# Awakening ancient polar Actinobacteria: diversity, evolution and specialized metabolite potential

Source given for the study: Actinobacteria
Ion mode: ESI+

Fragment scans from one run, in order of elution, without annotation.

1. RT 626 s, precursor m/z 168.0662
84.9598:100 143.9969:42 125.9863:40 162.0073:7 102.9704:7 145.0001:2

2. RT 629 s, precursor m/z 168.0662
84.9598:100 125.9863:40 143.9969:38 162.0074:7 102.9704:6 168.0653:3

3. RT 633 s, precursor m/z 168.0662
84.9598:100 143.9968:43 125.9863:40 162.0074:9 102.9703:6 168.0655:3 122.0604:2 145.0001:2

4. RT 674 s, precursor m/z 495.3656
238.1796:100 256.1901:97 338.2681:61 356.2785:57 320.2576:23 374.2893:17 284.0652:15 389.7494:11 274.3365:7 251.7166:5 329.7710:5 216.1583:5 198.1136:5 360.4146:5

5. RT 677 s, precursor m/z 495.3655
256.1904:100 238.1799:98 338.2686:76 356.2787:71 320.2580:31 216.1591:29 374.2896:22 284.0657:20 389.7247:11 448.8524:8 329.7711:7 418.6519:6 349.4132:6 368.0236:6

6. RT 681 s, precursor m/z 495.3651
338.2689:100 238.1802:84 256.1906:84 356.2794:81 216.1598:58 284.0656:24 320.2582:24 198.1487:20 374.2890:18 389.7644:17 207.8087:11 165.9664:8 257.2847:7 348.2404:7

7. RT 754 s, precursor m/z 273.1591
256.1328:100 188.0706:16 257.1357:9 207.7574:8 125.9096:5 89.9860:5 160.1192:5 228.1023:5 107.1406:4 221.9462:4 260.9766:4 207.8234:4 109.9962:4 71.9892:4

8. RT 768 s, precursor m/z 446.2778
136.0619:100 275.2000:20 293.2109:12 284.0658:7 389.7254:4 257.1899:3 389.7542:3 418.6675:3 207.8223:3 239.1784:2

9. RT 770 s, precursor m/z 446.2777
136.0618:100 275.2001:20 293.2109:12 284.0653:6 418.6761:3 389.7731:3 257.1898:2 208.9505:2

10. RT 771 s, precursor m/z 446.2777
136.0618:100 275.2005:16 293.2108:12 284.0647:7 276.2047:5 410.2563:4 330.1802:4 389.7608:4 257.1894:4 389.7305:3 418.6833:3 329.7836:3 389.2499:3 373.4549:2

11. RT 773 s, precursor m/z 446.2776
136.0619:100 275.2002:17 284.0663:15 293.2112:14 410.2534:12 389.7162:9 389.2500:7 389.6987:6 373.4414:5 207.8099:5 192.0466:4 207.7589:4 418.6711:4 124.8542:4

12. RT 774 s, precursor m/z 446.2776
136.0619:100 293.2106:17 275.2003:17 284.0655:17 410.2538:11 389.7428:9 137.0650:9 389.2497:8 329.7864:7 373.4338:6 207.8136:6 142.9104:5 276.7512:5 173.1340:5

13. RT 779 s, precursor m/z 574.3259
448.2913:100 446.2757:77 538.3007:25 447.2798:14 449.2944:13 284.0657:10 389.7581:8 539.3041:5 403.2487:5 368.2103:4 537.7058:4 207.8272:4 448.8656:4 207.7804:4

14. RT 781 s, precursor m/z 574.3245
448.2910:100 446.2755:100 538.3016:31 449.2940:19 447.2798:17 284.0653:10 403.2462:10 389.7265:7 373.4348:6 539.3046:6 418.6635:6 448.8576:5 368.2069:5 335.1593:5

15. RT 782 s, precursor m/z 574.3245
448.2910:100 446.2754:81 538.3015:36 449.2935:22 284.0650:15 447.2784:14 539.3017:11 403.2479:10 448.8732:6 389.6683:5 389.7584:5 472.6573:5 468.6817:5 418.6998:4

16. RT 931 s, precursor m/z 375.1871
232.1121:100 144.0809:35 233.1156:16 284.0653:9 330.1236:8 207.8176:5 329.7756:4 143.8721:3 373.4458:3 257.2936:3 165.9766:3 156.0343:3 208.2197:3 202.0996:3

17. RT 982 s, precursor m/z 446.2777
136.0620:100 293.2110:18 284.0670:12 275.2003:9 389.7070:5 247.2061:5 418.6754:5 389.7667:4 412.6560:4 207.8201:4 410.2552:4 390.9404:4 288.0958:3 353.9611:3

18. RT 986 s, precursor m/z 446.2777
136.0621:100 284.0660:20 389.7255:12 207.8303:10 293.2117:9 329.7609:9 373.4465:6 364.7399:6 143.1658:5 196.9260:5 258.9748:5 417.8231:5 145.0012:5 174.0236:5

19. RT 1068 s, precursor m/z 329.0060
252.9971:100 98.9843:55 251.0001:54 174.9922:52 176.9894:21 284.0652:10 252.0029:9 143.8788:4 207.8195:4 282.1038:3 303.8925:3 257.3047:3 246.8580:3 243.7917:2

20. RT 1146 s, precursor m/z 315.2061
287.2113:100 284.0661:11 273.8063:4 174.1265:4 207.8074:3 159.0427:3 221.7973:3 153.9688:3 182.8625:2

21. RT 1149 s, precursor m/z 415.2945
251.1361:100 284.0660:18 389.7718:14 207.8088:10 252.1401:8 329.7128:6 125.8930:6 330.3997:6 335.1326:6 371.9686:6 400.4080:5 257.2993:5 307.6849:5 240.7545:5

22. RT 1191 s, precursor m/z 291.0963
213.0478:100 284.0648:21 89.9842:11 246.1292:10 207.8284:10 174.0364:9 98.9840:7 286.3472:7 103.8589:7 169.8211:7 86.9054:7 111.1007:7 242.1876:7 223.1499:7

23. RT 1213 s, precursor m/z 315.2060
287.2113:100 284.0657:27 207.7617:9 143.8727:9 89.9857:8 290.9430:8 81.8908:8 249.9943:7 118.0122:7 190.0927:7 281.8164:7 138.9835:7 193.2325:7 120.9663:7

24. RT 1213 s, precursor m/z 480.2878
315.2063:100 287.2113:87 284.0652:22 349.1904:20 321.1958:19 316.2093:15 389.7599:15 207.8336:10 188.1432:10 288.2141:8 322.1990:8 288.0738:7 373.4370:7 214.1859:7

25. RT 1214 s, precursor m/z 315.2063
287.2112:100 284.0658:17 207.7658:11 207.8372:8 89.9865:5 125.9066:5 160.9158:5 257.3134:5 167.8990:5 102.9319:5 190.2150:5 211.1217:4 178.8005:4 131.1383:4

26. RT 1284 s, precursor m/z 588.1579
467.0824:100 284.0654:19 389.6983:15 373.4428:9 329.6877:7 207.7643:7 570.6459:6 322.9479:6 537.7537:6 197.2047:6 283.7738:6 448.7463:6 243.2697:6 275.1635:6

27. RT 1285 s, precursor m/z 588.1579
467.0825:100 284.0660:19 468.0856:14 207.7546:12 389.7281:11 249.9925:7 418.6671:7 207.8298:7 253.1975:6 165.9761:6 540.5757:6 448.7310:5 156.9215:5 478.2306:5

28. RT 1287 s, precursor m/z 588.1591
467.0824:100 284.0660:17 389.7273:10 468.0879:6 390.7065:6 207.8325:6 466.3020:6 410.8624:6 344.8565:6 271.7954:6 535.9000:6 400.8597:5 173.0143:5 394.3643:5

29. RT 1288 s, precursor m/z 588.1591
467.0825:100 284.0666:16 468.0862:14 389.7447:10 207.8363:9 329.6836:9 207.7621:8 472.6643:6 257.1847:5 291.7111:5 279.1048:5 461.0710:5 549.8828:5 392.2342:5

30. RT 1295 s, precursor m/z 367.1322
247.0730:100 207.7542:16 248.0763:12 284.0657:7 207.8409:3 250.0090:3 265.0847:2 264.1923:2 264.9203:2 335.1912:2 275.9352:2 193.0156:2 143.8806:2 365.2336:2

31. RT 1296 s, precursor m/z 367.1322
247.0730:100 248.0765:16 284.0656:8 324.0011:5 207.7583:5 265.0857:4 187.7910:3 207.8299:3 331.3046:3 231.2211:3 329.7141:3 257.2988:3 250.0018:2 257.3073:2

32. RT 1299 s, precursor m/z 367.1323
247.0729:100 284.0657:20 207.7567:13 248.0761:10 118.1581:5 158.0928:5 138.8327:4 296.3079:4 208.2013:4 297.1815:4 296.6746:4 224.9602:4 155.9254:4 114.0552:4

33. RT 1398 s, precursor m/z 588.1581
467.0834:100 284.0665:18 389.6971:12 207.8188:8 448.8339:7 468.0856:6 352.9574:6 579.2308:6 366.3204:6 329.7662:5 394.1750:5 272.8365:5 344.3221:5 151.1533:4

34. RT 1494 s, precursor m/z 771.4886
685.3771:100 686.3804:32 507.2772:22 284.0664:16 645.3491:13 523.2734:12 389.7766:11 646.3404:11 419.2263:11 448.8481:10 329.7666:7 435.2175:7 339.8202:5 257.2940:5

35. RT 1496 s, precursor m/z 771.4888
685.3766:100 686.3794:41 507.2781:23 284.0663:22 389.7571:16 646.3635:14 418.6760:12 419.2251:10 523.2751:10 207.8176:9 373.4507:9 448.8615:9 331.1734:9 329.7757:8

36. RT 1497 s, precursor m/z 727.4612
641.3506:100 642.3545:30 463.2507:16 284.0662:13 601.3184:12 375.1989:9 479.2479:9 389.7640:8 646.3780:8 655.3687:6 602.3263:5 418.6765:5 373.4450:4 329.7794:4

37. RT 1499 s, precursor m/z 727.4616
641.3506:100 642.3538:34 463.2520:17 601.3210:12 284.0667:12 375.1987:10 389.7708:8 479.2457:7 646.3714:6 507.2763:5 389.7355:5 271.1512:5 287.1460:4 329.7855:4

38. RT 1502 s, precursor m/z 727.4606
641.3508:100 642.3544:25 463.2515:21 375.2001:15 284.0661:14 601.3179:13 479.2460:10 389.7616:8 646.3731:7 418.6906:5 507.2785:5 329.7798:5 525.4135:5 207.8238:4

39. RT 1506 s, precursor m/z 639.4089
553.2989:100 554.3025:22 513.2676:13 284.0659:12 389.7328:9 375.1991:9 287.1462:6 472.6883:5 419.2264:4 335.2017:4 329.7741:4 207.8204:3 627.9260:3 320.0960:3

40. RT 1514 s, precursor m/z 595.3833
509.2707:100 510.2737:29 469.2400:26 284.0659:14 331.1724:11 347.1667:8 243.1202:8 389.7440:6 523.2860:6 448.8467:5 389.6776:5 470.2434:5 537.7676:4 207.8313:4

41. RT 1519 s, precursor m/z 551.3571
465.2451:100 425.2134:28 466.2492:20 284.0659:16 287.1462:15 389.7633:14 479.2606:10 329.7529:7 271.1513:7 373.4408:6 199.0944:6 466.8474:5 207.7734:5 418.6707:5

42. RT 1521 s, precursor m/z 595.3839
509.2702:100 469.2399:48 510.2745:28 331.1724:21 284.0658:15 243.1192:11 347.1652:10 389.7344:8 375.1981:8 287.1459:8 271.1510:7 523.2895:7 303.1401:6 207.8300:6

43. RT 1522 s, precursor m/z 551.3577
465.2444:100 425.2130:36 466.2469:20 287.1457:17 284.0655:14 199.0930:9 389.7379:7 426.2184:7 479.2624:6 303.1393:6 271.1505:6 389.7595:5 448.8124:5 207.8246:5

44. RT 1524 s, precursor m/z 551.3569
465.2446:100 425.2130:42 466.2479:24 284.0659:17 287.1456:17 426.2157:11 389.7419:9 199.0938:9 257.3223:8 418.6611:7 207.8288:6 329.7515:6 271.1507:6 243.1201:6

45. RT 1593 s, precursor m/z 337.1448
172.1157:100 116.0532:34 284.0664:24 207.9919:13 89.9867:10 329.7228:8 207.8354:8 264.0563:7 311.0353:6 319.9967:6 214.0072:6 177.8907:6 170.1956:6 239.9284:6

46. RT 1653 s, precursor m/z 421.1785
277.1590:100 133.0651:33 284.0666:22 278.1620:15 389.7252:14 299.1415:13 207.7645:9 329.7576:8 373.4013:8 143.8552:7 249.9626:6 274.3362:6 313.7809:6 387.9054:6

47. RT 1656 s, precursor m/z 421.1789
277.1593:100 133.0653:22 131.0498:21 284.0662:20 389.7643:15 278.1628:15 299.1409:11 207.7651:10 274.3387:7 329.7432:7 373.4042:6 152.0789:6 389.7876:5 162.1172:5

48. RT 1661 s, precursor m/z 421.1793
277.1591:100 207.7536:35 131.0497:26 278.1626:20 284.0662:17 133.0655:16 299.1413:13 389.7654:8 389.7473:8 207.8401:7 389.7910:6 239.1501:6 257.3180:6 126.9079:5

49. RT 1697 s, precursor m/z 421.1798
299.1414:100 207.7561:54 239.1499:36 277.1591:32 284.0666:29 300.1442:14 389.7671:13 329.7431:12 317.1517:11 389.7493:11 418.6545:9 389.7288:8 373.1998:8 373.4316:8

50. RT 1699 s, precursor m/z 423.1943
279.1750:100 133.0654:60 301.1575:26 280.1780:17 284.0662:13 134.0686:8 300.1439:8 418.6713:7 389.7256:6 207.8382:6 373.4443:6 321.9326:5 257.2886:5 249.9923:5

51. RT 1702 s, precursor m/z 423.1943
279.1748:100 133.0653:49 301.1572:21 280.1781:14 284.0671:5 319.1664:4 389.7606:4 302.1626:3 134.0687:2

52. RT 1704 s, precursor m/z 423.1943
279.1749:100 133.0654:49 280.1782:24 301.1570:23 207.7575:10 365.1943:7 319.1672:6 134.0689:5 284.0674:4 302.1607:3 389.7441:3 207.8447:2

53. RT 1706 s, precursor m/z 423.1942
279.1749:100 133.0653:49 301.1572:24 280.1784:13 207.7554:10 284.0661:5 319.1678:5 134.0688:3 302.1590:3 389.7445:3

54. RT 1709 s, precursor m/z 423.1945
279.1749:100 133.0653:53 301.1572:23 280.1784:20 365.1948:16 207.7537:10 284.0675:5 302.1610:5 319.1673:5 134.0688:4 418.6645:3 389.7622:3 207.7682:2

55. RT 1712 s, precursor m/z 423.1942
279.1750:100 133.0654:49 301.1572:24 280.1784:20 365.1945:13 284.0670:7 389.7396:5 134.0688:4 319.1682:4 302.1605:3 329.7059:3 207.8301:3 257.2861:2 202.1057:2

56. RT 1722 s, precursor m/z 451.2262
304.1399:100 303.1367:53 284.0662:20 207.7604:18 331.1678:17 389.7545:15 305.1426:13 207.8360:11 389.7848:10 192.7859:7 329.7598:7 114.9944:6 339.9720:6 330.0755:6

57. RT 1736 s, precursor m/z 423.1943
301.1571:100 279.1750:33 302.1606:12 319.1678:10 207.7603:6 280.1779:4 342.1833:3 207.7704:3 284.0668:3 173.0968:2

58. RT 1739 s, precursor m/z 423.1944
301.1572:100 279.1750:37 302.1604:12 319.1672:9 207.7562:8 280.1782:4 284.0673:3 173.0968:3 389.7080:3 342.1847:3

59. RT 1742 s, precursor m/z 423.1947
301.1572:100 279.1751:32 302.1604:14 319.1677:9 284.0665:6 280.1789:5 389.7165:4 373.3976:3 249.9593:3 207.8374:3 274.3325:2 335.1246:2

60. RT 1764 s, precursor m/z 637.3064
581.2441:100 525.1808:27 207.7581:26 582.2474:23 284.0670:12 207.7686:5 469.5027:4 389.7699:4 537.7404:4 209.0455:4 526.1896:4 249.9837:4 418.6523:3 207.8445:3

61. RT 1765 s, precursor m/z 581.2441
525.1812:100 207.7612:34 469.1177:16 284.0663:13 526.1834:13 389.7612:10 207.8482:7 418.6724:5 537.7573:5 541.6956:5 301.3556:4 361.8916:4 265.7991:4 505.3271:4

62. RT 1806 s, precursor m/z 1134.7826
987.7083:100 988.7119:61 941.7033:46 888.6400:36 942.7064:27 1090.7501:24 842.6362:23 889.6436:17 838.4688:17 1096.7831:17 1091.7526:15 969.6993:14 870.6259:13 897.6776:13

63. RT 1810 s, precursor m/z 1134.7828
987.7089:100 988.7122:50 888.6398:44 941.7057:40 1096.2001:23 942.7074:22 842.6356:21 1090.7471:18 1091.7527:16 838.4695:15 889.6451:14 683.3703:13 389.7339:13 870.6336:13

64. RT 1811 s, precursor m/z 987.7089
888.6406:100 889.6447:43 284.0668:21 974.0643:19 646.3749:15 389.7173:11 826.6383:10 329.7844:9 831.0866:9 840.4467:7 373.4045:7 464.5049:7 695.7698:6 518.9562:6

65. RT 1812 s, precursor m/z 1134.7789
987.7080:100 988.7104:49 941.7032:45 888.6436:39 1095.4709:26 942.7064:21 1090.7531:20 838.4681:18 889.6437:17 683.3748:17 842.6342:15 1091.7568:14 1128.4131:13 943.6804:12

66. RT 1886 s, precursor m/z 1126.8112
1013.7236:100 1014.7265:54 914.6539:30 1096.5289:20 1082.7808:20 967.7136:18 915.6559:17 1083.7842:13 389.7729:13 969.6968:12 646.4435:12 868.6474:10 974.1479:9 1010.0818:9

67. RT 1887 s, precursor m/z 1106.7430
959.6772:100 960.6793:51 913.6713:46 860.6095:37 1096.0569:28 914.6710:21 941.6656:18 814.6059:18 1062.7134:17 842.5971:15 974.0691:15 389.7984:15 1063.7202:14 609.3982:14

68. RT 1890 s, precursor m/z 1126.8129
1013.7236:100 1014.7272:47 1095.1572:38 914.6580:31 1082.7764:18 967.7172:17 915.6619:14 974.0927:12 646.4209:11 995.7148:11 968.7233:10 1083.7712:10 868.6501:10 1010.0288:10

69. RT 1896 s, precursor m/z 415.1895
172.1161:100 284.0659:29 300.1435:27 116.0534:22 207.7571:18 329.7555:11 389.7481:11 335.1680:8 407.6852:7 353.9886:7 106.0366:7 300.9143:7 251.0681:6 405.4990:6

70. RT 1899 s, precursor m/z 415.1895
172.1161:100 207.7569:54 300.1435:34 284.0675:26 116.0535:25 389.7461:17 207.8432:13 301.1485:8 252.9955:8 207.7702:8 389.7845:7 388.2883:7 329.7598:7 335.1850:7

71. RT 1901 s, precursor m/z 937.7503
657.5076:100 658.5111:39 655.4914:20 337.2355:19 656.4957:11 284.0668:9 641.5132:7 646.3069:6 659.5214:6 389.7615:6 653.4789:4 809.8731:3 418.6776:3 338.2399:3

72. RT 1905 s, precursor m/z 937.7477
657.5072:100 658.5108:31 337.2359:22 655.4914:19 656.4942:12 659.5233:9 284.0667:5 641.5135:5 646.3151:3 389.7502:3 660.5293:3 653.4816:2 329.7534:2 339.2515:2

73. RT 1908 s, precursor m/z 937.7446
657.5073:100 658.5110:35 337.2360:24 655.4923:23 656.4958:13 659.5230:11 641.5121:5 284.0665:5 339.2522:4 338.2394:3 683.4485:3 335.2197:3 389.7737:3 653.4801:3

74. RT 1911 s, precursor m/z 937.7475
657.5073:100 658.5102:34 655.4922:23 337.2357:19 656.4951:11 659.5227:9 284.0666:5 641.5130:5 339.2524:4 389.7701:4 338.2401:4 646.3011:3 335.2209:3 654.4808:3

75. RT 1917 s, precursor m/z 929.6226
767.5648:100 768.5689:37 651.2822:18 284.0666:13 389.7400:8 646.3469:7 448.8572:6 329.7711:6 615.0092:5 809.8754:5 671.4883:4 844.2894:4 584.3529:4 556.8890:4

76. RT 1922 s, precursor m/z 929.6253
767.5654:100 768.5696:45 651.2821:23 284.0672:13 389.7619:9 646.3736:8 671.4840:6 840.5112:5 809.8829:4 448.8728:4 329.7844:4 840.2947:4 830.9431:4 769.2614:4

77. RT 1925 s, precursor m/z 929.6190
767.5649:100 768.5686:41 651.2818:21 284.0672:12 389.7909:10 646.3613:6 329.7774:5 809.8879:5 840.4625:4 840.2825:4 472.6585:4 418.6860:4 289.9048:3 534.4849:3

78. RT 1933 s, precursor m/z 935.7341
655.4913:100 653.4763:64 656.4951:35 654.4802:28 284.0679:20 639.4974:18 651.4579:17 652.4636:17 337.2359:14 637.4819:12 335.2205:11 638.4794:8 389.7540:8 418.6601:8

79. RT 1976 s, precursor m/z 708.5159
663.4545:100 607.3905:23 207.7592:16 284.0665:10 646.3494:6 389.7650:4 389.7374:3 418.6593:3 329.7713:3 324.3238:3 249.9857:3 578.7613:3 360.2694:3 207.8426:3

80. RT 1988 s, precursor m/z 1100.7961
987.7088:100 988.7117:51 888.6409:33 941.7040:22 889.6443:18 1056.7626:16 969.6996:12 942.7079:11 804.4857:10 870.6303:10 842.6332:9 649.3913:8 1057.7717:8 943.6844:8

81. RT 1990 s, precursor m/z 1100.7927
987.7092:100 988.7125:54 888.6414:35 941.7034:22 889.6443:18 1056.7682:16 969.6993:14 804.4856:13 942.7052:11 1057.7698:11 842.6358:11 943.6854:8 870.6310:8 649.3900:7

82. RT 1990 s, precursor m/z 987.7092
888.6416:100 889.6439:51 826.6409:24 870.6313:15 827.6476:13 284.0664:13 389.7669:10 741.5932:8 943.6818:7 646.3873:7 871.6227:7 809.9147:6 974.0774:6 840.2562:6

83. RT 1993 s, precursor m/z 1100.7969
987.7085:100 988.7125:52 888.6417:37 941.7026:22 889.6447:15 1056.7690:15 1096.3556:15 1057.7698:14 969.6996:13 942.7062:12 870.6289:11 804.4864:11 842.6332:11 649.3906:10

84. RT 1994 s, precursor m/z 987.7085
888.6400:100 889.6443:40 284.0664:10 969.7027:9 974.1363:9 389.7547:8 646.4048:8 826.6472:7 418.6660:7 943.6769:6 691.4004:6 809.9000:6 592.3289:6 329.8008:5

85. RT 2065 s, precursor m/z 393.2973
281.1718:100 149.0233:37 150.0267:21 284.0662:15 282.1756:10 389.8011:8 207.7585:7 167.0335:7 329.7675:5 280.1620:5 207.8341:5 123.0700:4 257.2858:4 284.2596:4

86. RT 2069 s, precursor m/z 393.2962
281.1718:100 284.0656:13 389.8063:8 207.8363:5 329.7753:5 373.4156:5 346.9962:4 217.0320:4 257.3077:4 100.0207:4 118.1501:3 315.3404:3 192.8436:3 190.2298:3

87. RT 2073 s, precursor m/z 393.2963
281.1718:100 284.0663:19 389.7928:14 329.7651:11 389.8180:11 207.7556:10 125.9003:8 389.7558:8 327.9967:6 165.8848:6 257.3046:6 200.2265:6 130.1065:5 300.0272:5

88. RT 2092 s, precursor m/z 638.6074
311.2943:100 283.2631:87 312.2976:14 284.2668:11 284.0658:11 389.7883:5 593.6012:3 329.7845:3 570.8835:3 448.8767:3 389.6544:3 559.4343:3 330.9299:2 534.1664:2

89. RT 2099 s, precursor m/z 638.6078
311.2947:100 283.2634:85 312.2978:15 284.2668:13 207.7562:12 284.0658:7 389.7526:4 389.7734:3 329.7755:3

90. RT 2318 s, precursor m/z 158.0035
97.0077:100 125.0026:83 106.9921:53 78.9971:16 120.0240:14 128.9510:13 148.0183:9 130.0080:8 89.9965:8 158.0037:8 88.9688:8 78.0722:6 51.8960:5 118.0437:5

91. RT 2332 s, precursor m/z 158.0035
97.0076:100 125.0026:76 106.9920:58 78.9971:22 148.0186:13 120.0234:9 130.0076:9 158.0029:9 55.9345:8 89.9937:7 138.9039:7 128.9514:6 71.0164:6 107.0947:6
